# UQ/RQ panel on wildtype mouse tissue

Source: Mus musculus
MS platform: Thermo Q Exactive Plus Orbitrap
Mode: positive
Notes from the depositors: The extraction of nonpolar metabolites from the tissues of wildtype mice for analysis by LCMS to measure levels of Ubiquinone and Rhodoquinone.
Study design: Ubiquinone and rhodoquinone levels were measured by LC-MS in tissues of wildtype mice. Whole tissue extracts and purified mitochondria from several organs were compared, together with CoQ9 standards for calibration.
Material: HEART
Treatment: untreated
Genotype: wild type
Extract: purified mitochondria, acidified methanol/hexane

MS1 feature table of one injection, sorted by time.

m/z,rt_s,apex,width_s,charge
947.505,44,1.6e4,3,1
752.536,44,1.7e4,1,-
854.583,44,1.7e4,3,-
828.541,44,2.8e4,3,-
882.619,44,1.7e4,3,-
852.489,44,2.1e4,3,-
881.612,44,1.5e4,1,-
708.502,45,2.9e4,4,-
907.614,46,2.1e4,5,-
606.296,46,1.8e4,2,1
817.683,46,1.5e4,8,-
743.542,47,2.0e4,29,-
764.516,47,3.6e4,43,-
789.537,47,2.6e4,1,-
748.525,47,1.6e4,1,-
858.509,47,1.9e4,6,-
926.519,47,1.5e4,1,-
748.534,48,1.8e4,4,-
820.589,48,1.7e4,7,-
732.552,48,1.5e4,5,-
876.514,49,1.8e4,8,-
928.594,49,1.5e4,4,1
752.552,49,2.2e4,8,-
854.573,49,2.0e4,6,1
789.538,49,2.7e4,3,-
856.507,49,2.4e4,7,-
731.602,49,1.6e4,5,-
884.608,50,2.0e4,2,-
834.264,50,2.3e4,8,-
616.463,50,1.9e4,5,1
882.434,50,1.8e4,2,-
854.567,51,1.8e4,2,-
941.483,51,2.4e4,83,-
776.555,51,2.0e4,6,-
704.591,51,1.6e4,2,-
890.593,51,1.6e4,6,-
881.610,51,1.7e4,2,-
752.539,52,2.5e4,1,1
732.539,52,1.6e4,2,-
604.537,52,3.8e4,201,-
792.310,52,1.5e4,7,-
928.771,53,2.1e4,3,-
774.486,53,3.3e4,2,-
856.529,53,2.0e4,2,-
704.590,53,1.7e4,3,-
834.240,54,1.9e4,1,-
754.533,54,1.8e4,1,-
931.530,54,1.7e4,3,-
746.574,55,2.3e4,2,-
816.533,55,3.2e4,8,-
792.251,55,2.0e4,50,-
730.565,55,1.5e4,1,-
882.436,55,1.7e4,2,-
760.221,55,3.4e4,217,-
765.527,55,1.8e4,33,-
882.461,55,1.6e4,2,-
693.524,56,1.6e4,12,-
854.575,56,2.1e4,4,-
830.498,56,2.6e4,2,-
856.533,56,2.1e4,1,-
778.542,56,1.7e4,2,-
816.554,57,2.5e4,2,-
907.612,57,2.3e4,19,-
858.510,57,1.8e4,4,-
881.608,57,1.7e4,3,-
928.773,57,1.6e4,2,-
820.599,57,2.8e4,7,1
854.585,58,2.4e4,2,-
858.523,58,1.8e4,3,-
688.521,58,1.6e4,3,-
792.859,58,2.0e4,55,-
830.495,58,2.5e4,5,-
789.544,58,2.9e4,2,-
776.565,59,3.9e4,3,1
854.576,59,2.2e4,6,-
767.548,59,3.2e4,64,-
834.264,59,2.4e4,32,-
832.245,59,3.1e4,215,-
928.758,59,1.6e4,1,-
856.509,59,2.4e4,2,-
927.762,59,1.9e4,88,-
749.531,60,1.6e4,26,-
911.555,60,2.5e4,23,1
882.435,60,1.7e4,1,-
926.760,60,2.4e4,1,-
928.753,60,1.6e4,2,-
839.561,60,1.5e4,8,-
832.519,61,2.4e4,1,-
890.592,61,1.7e4,7,-
687.199,61,1.7e4,80,-
758.223,61,5.3e4,214,-
889.576,61,4.2e4,199,-
722.505,61,3.1e4,6,1
813.680,61,2.0e4,2,-
747.571,62,1.7e4,16,-
816.555,62,2.7e4,2,-
832.510,62,1.7e4,1,-
678.479,63,3.2e4,6,1
752.551,63,2.6e4,15,-
625.518,63,1.8e4,33,-
653.544,63,2.8e4,53,-
880.601,63,3.7e4,198,-
832.514,63,2.4e4,7,-
928.770,63,1.9e4,5,-
856.507,64,2.0e4,1,-
635.458,64,1.7e4,7,-
832.602,64,1.7e4,2,-
634.454,65,3.5e4,7,-
830.499,65,2.7e4,10,-
864.575,65,1.5e4,5,-
854.575,65,2.1e4,8,-
858.508,65,1.8e4,3,-
685.204,65,4.3e4,210,-
856.531,66,2.1e4,4,-
831.510,66,1.6e4,5,-
813.697,66,2.3e4,29,-
740.526,66,1.8e4,54,1
792.799,66,1.6e4,17,-
693.526,66,1.8e4,17,-
752.556,67,2.3e4,1,-
732.559,67,1.6e4,3,-
876.505,67,1.8e4,7,-
744.556,68,2.0e4,25,-
702.538,68,2.9e4,11,-
902.751,68,1.6e4,5,-
856.530,68,2.1e4,4,-
859.527,68,1.6e4,6,-
881.609,68,1.9e4,1,-
832.525,69,1.8e4,1,-
907.618,69,1.9e4,2,-
832.586,69,1.7e4,3,-
876.518,69,1.6e4,2,1
785.591,69,2.0e4,1,-
931.528,69,1.7e4,18,-
813.680,69,2.4e4,2,-
692.524,70,3.6e4,83,-
881.611,70,1.9e4,1,-
928.766,70,1.7e4,8,-
680.483,70,2.7e4,160,-
658.510,70,4.9e4,3,1
907.610,70,2.1e4,5,-
813.533,70,4.1e4,64,-
926.756,70,3.2e4,51,-
672.527,71,2.5e4,4,1
881.594,71,1.5e4,1,-
796.563,71,2.6e4,19,-
882.438,71,1.6e4,1,-
885.564,71,1.5e4,4,-
832.516,72,2.1e4,4,-
890.585,72,1.5e4,3,-
854.567,72,1.8e4,2,-
752.552,72,2.3e4,21,-
856.523,72,1.9e4,2,-
856.506,73,1.9e4,1,-
892.654,74,1.8e4,5,-
804.556,74,2.6e4,31,-
813.678,74,2.1e4,2,-
788.545,74,5.6e4,4,-
830.515,74,2.1e4,2,-
928.758,74,1.6e4,3,-
820.591,74,1.9e4,10,-
854.578,74,2.2e4,5,-
858.510,74,1.8e4,5,-
684.203,75,5.8e4,211,-
749.531,75,1.5e4,7,-
856.530,75,2.0e4,5,-
839.560,75,1.6e4,20,-
848.631,75,2.6e4,3,1
828.538,75,1.5e4,3,1
907.610,75,2.0e4,5,-
830.502,75,2.2e4,2,-
832.523,76,1.9e4,3,-
816.533,76,3.1e4,4,-
858.524,76,1.8e4,6,-
858.509,76,1.6e4,3,-
752.557,77,2.4e4,2,-
828.535,77,1.6e4,17,-
805.590,77,2.2e4,1,-
804.593,78,4.3e4,2,-
816.555,78,2.5e4,5,-
778.556,78,1.6e4,4,-
792.311,78,1.7e4,40,-
788.546,78,5.4e4,2,-
720.550,79,2.3e4,36,-
805.561,79,1.5e4,21,-
928.773,79,1.7e4,3,-
820.600,79,1.6e4,2,-
863.561,80,2.4e4,45,-
881.594,80,1.6e4,1,-
765.530,80,1.5e4,31,-
844.601,80,1.7e4,2,-
881.611,81,1.6e4,1,-
832.583,81,1.7e4,1,-
856.534,81,1.8e4,1,1
928.759,81,1.7e4,4,-
830.523,82,2.4e4,2,-
789.622,82,5.3e4,103,-
881.609,82,1.6e4,2,-
911.555,82,2.4e4,16,-
854.573,82,2.1e4,17,-
